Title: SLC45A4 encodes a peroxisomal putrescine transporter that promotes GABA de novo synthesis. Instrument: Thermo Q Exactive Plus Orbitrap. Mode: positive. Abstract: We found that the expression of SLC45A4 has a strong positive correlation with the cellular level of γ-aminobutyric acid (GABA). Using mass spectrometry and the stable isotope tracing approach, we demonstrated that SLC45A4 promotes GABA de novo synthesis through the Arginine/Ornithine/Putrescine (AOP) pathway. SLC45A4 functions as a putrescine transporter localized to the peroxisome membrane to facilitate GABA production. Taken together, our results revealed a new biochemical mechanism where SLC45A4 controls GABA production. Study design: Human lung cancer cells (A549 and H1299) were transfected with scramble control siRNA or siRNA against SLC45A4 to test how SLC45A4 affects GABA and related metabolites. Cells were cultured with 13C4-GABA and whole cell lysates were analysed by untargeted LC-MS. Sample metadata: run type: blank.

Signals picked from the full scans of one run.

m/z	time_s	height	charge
265.956	158	4.5e4	-
155.106	158	4.4e4	-
299.039	158	3.6e4	-
331.209	158	3.6e4	-
368.263	158	3.5e4	-
210.196	158	3.8e4	-
310.061	158	3.6e4	-
101.116	159	4.3e4	-
219.017	159	6.2e4	-
181.106	159	3.7e4	-
273.189	159	3.3e4	-
198.055	159	3.1e4	-
425.026	160	3.4e4	-
99.056	160	2.9e4	-
367.237	160	2.9e4	-
441.981	160	3.3e4	-
365.018	161	1.1e5	-
208.169	161	3.7e4	-
382.014	161	3.4e4	-
242.023	161	3.3e4	-
383.010	161	4.6e4	-
208.031	161	4.0e4	-
164.079	161	3.7e4	-
232.169	161	3.7e4	-
180.951	161	3.6e4	-
202.969	161	3.2e4	-
224.000	161	5.2e4	-
316.001	161	4.3e4	-
154.134	161	3.5e4	-
438.968	162	4.5e4	-
447.985	162	3.8e4	-
266.974	162	3.3e4	-
184.062	162	6.8e4	-
181.106	162	4.0e4	-
278.131	162	3.8e4	-
172.170	162	3.3e4	-
207.043	162	4.1e4	-
313.234	162	4.0e4	-
259.074	162	3.6e4	-
111.056	162	3.6e4	-
167.106	162	3.5e4	-
532.160	162	3.2e4	-
309.282	163	3.0e4	-
80.989	163	4.1e4	-
144.032	163	3.8e4	-
164.067	163	3.4e4	-
141.983	163	3.3e4	-
262.113	163	5.2e4	-
269.208	163	3.9e4	-
187.107	164	7.5e4	-
138.968	164	3.8e4	-
179.067	164	3.3e4	-
181.169	164	3.8e4	-
174.112	164	4.0e4	-
186.148	164	3.2e4	-
202.027	165	5.3e4	-
101.079	165	4.6e4	-
115.076	165	3.4e4	-
184.056	165	6.2e4	-
109.076	165	4.7e4	-
216.128	165	3.9e4	-
188.092	165	3.8e4	-
170.129	165	3.2e4	-
240.144	165	3.1e4	-
292.284	165	4.4e4	-
180.138	165	3.8e4	-
107.967	166	4.0e4	-
413.265	166	4.0e4	-
227.076	166	7.3e4	-
213.160	166	4.0e4	-
162.969	166	4.0e4	-
273.189	166	3.8e4	-
228.159	166	3.7e4	-
447.986	166	3.5e4	-
243.178	167	5.0e4	-
331.003	167	4.2e4	-
172.170	167	3.5e4	-
174.082	167	3.4e4	-
350.018	167	7.9e4	-
296.206	167	4.1e4	-
159.149	167	4.0e4	-
152.100	167	3.5e4	-
266.196	167	3.4e4	-
202.019	168	4.3e4	-
316.001	168	4.0e4	-
344.032	168	3.6e4	-
179.128	168	3.6e4	-
154.134	168	3.5e4	-
408.308	168	3.4e4	-
326.056	168	3.4e4	-
177.007	168	4.4e4	-
264.180	168	4.2e4	-
123.040	168	4.0e4	-
166.086	168	4.0e4	-
169.133	168	3.8e4	-
280.175	168	3.8e4	-
166.122	168	3.3e4	-
158.117	169	4.1e4	-
331.208	169	4.0e4	-
196.952	169	3.7e4	-
208.169	169	3.9e4	-
532.160	170	3.3e4	-
207.043	170	3.2e4	-
164.136	170	3.0e4	-
179.067	170	3.7e4	-
181.106	170	3.6e4	-
173.092	170	1.3e5	-
324.987	170	4.0e4	-
144.032	170	3.2e4	-
162.969	171	3.6e4	-
224.088	171	5.4e4	-
141.998	171	3.8e4	-
89.060	171	3.5e4	-
278.131	171	3.5e4	-
457.959	171	3.4e4	-
310.043	171	4.3e4	-
308.024	171	3.3e4	-
156.150	171	3.3e4	-
173.128	171	3.2e4	-
143.018	172	4.5e4	-
111.056	172	4.2e4	-
172.170	172	3.6e4	-
298.986	172	3.2e4	-
441.004	172	3.0e4	-
137.065	172	5.6e4	-
282.032	172	3.9e4	-
198.055	172	3.6e4	-
242.023	172	3.4e4	-
197.992	172	4.0e4	-
164.078	172	3.8e4	-
180.951	173	3.8e4	-
343.036	173	3.1e4	-
146.165	173	3.9e4	-
463.963	173	3.2e4	-
368.264	174	4.7e4	-
103.087	174	4.1e4	-
408.308	174	3.3e4	-
248.070	174	2.9e4	-
184.081	174	5.4e4	-
323.002	174	6.2e4	-
344.032	174	4.0e4	-
154.134	174	3.8e4	-
180.138	175	3.4e4	-
159.970	175	4.6e4	-
207.989	175	4.5e4	-
216.128	175	4.2e4	-
327.016	175	3.7e4	-
349.040	175	6.5e4	-
207.043	175	3.9e4	-
208.031	175	3.5e4	-
261.130	175	3.5e4	-
125.028	176	4.9e4	-
208.169	176	3.8e4	-
88.051	176	3.8e4	-
166.086	176	3.7e4	-
101.079	176	4.2e4	-
261.047	176	4.2e4	-
224.000	176	3.6e4	-
309.024	176	3.0e4	-
177.007	176	3.8e4	-
111.056	176	3.6e4	-
367.237	176	3.5e4	-
73.077	176	3.3e4	-
166.122	176	3.2e4	-
80.050	177	6.0e4	-
350.035	177	5.5e4	-
441.004	177	5.0e4	-
164.078	177	3.5e4	-
240.144	177	3.2e4	-
204.053	177	4.7e4	-
301.983	177	4.6e4	-
288.030	177	3.8e4	-
169.133	177	3.8e4	-
101.116	177	3.7e4	-
179.067	177	3.7e4	-
210.196	178	4.6e4	-
258.169	178	4.4e4	-
264.180	178	3.8e4	-
107.071	178	3.7e4	-
264.976	178	3.1e4	-
441.981	178	3.8e4	-
149.013	178	3.5e4	-
141.102	178	3.5e4	-
188.092	178	3.2e4	-
298.986	179	3.7e4	-
261.130	179	3.7e4	-
301.141	179	4.9e4	-
181.106	179	3.5e4	-
118.065	179	3.5e4	-
225.108	179	4.8e4	-
242.023	179	3.6e4	-
186.185	179	3.1e4	-
248.070	179	3.0e4	-
352.305	180	4.0e4	-
166.086	180	3.8e4	-
326.056	180	3.6e4	-
299.040	180	3.5e4	-
156.150	180	3.5e4	-
270.279	180	3.5e4	-
120.056	180	3.2e4	-
